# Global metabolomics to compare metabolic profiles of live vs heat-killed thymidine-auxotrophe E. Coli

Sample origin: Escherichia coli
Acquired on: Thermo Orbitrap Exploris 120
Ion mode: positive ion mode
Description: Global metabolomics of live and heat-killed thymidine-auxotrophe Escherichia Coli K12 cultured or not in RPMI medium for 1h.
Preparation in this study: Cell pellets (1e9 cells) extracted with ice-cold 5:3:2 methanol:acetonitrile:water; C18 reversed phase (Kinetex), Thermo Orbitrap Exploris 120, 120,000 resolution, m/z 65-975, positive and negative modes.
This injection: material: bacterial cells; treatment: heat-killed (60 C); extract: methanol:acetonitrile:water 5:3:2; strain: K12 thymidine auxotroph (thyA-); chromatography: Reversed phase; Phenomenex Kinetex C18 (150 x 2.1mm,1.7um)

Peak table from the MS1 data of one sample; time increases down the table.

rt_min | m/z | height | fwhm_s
3.75 | 101.010 | 2.6e5 | 3
3.75 | 92.005 | 2.6e5 | 4
3.75 | 74.032 | 2.3e5 | 2
3.75 | 131.055 | 2.0e5 | 2
3.75 | 134.032 | 1.9e5 | 2
3.75 | 119.957 | 1.5e5 | 5
3.75 | 168.976 | 1.4e5 | 2
3.75 | 357.877 | 1.3e5 | 2
3.75 | 118.030 | 1.3e5 | 3
3.75 | 293.999 | 1.3e5 | 3
3.75 | 84.960 | 1.1e5 | 2
3.75 | 153.993 | 8.6e5 | 2
3.75 | 200.972 | 8.6e5 | 6
3.75 | 83.060 | 8.4e5 | 1
3.75 | 143.981 | 8.0e5 | 3
3.75 | 92.503 | 7.9e5 | 4
3.75 | 208.021 | 7.3e5 | 3
3.75 | 104.030 | 4.7e5 | 2
3.75 | 157.988 | 4.1e5 | 3
3.75 | 102.533 | 3.1e5 | 2
3.75 | 79.018 | 2.9e5 | 3
3.75 | 326.937 | 2.8e5 | 2
3.75 | 407.825 | 2.7e5 | 2
3.75 | 322.883 | 2.6e5 | 3
3.75 | 130.035 | 2.5e5 | 2
3.75 | 169.984 | 2.4e5 | 2
3.75 | 103.032 | 2.3e5 | 2
3.75 | 354.136 | 2.3e5 | 3
3.75 | 327.919 | 2.2e5 | 2
3.75 | 402.235 | 1.9e5 | 3
3.75 | 133.031 | 1.7e5 | 4
3.75 | 411.797 | 1.5e5 | 2
3.75 | 213.010 | 1.4e5 | 2
3.75 | 82.053 | 1.3e5 | 2
3.75 | 135.970 | 1.1e5 | 2
3.76 | 143.997 | 6.9e5 | 3
3.76 | 184.485 | 6.9e5 | 3
3.76 | 183.986 | 6.8e5 | 11
3.76 | 108.518 | 6.4e5 | 3
3.76 | 121.023 | 5.3e5 | 3
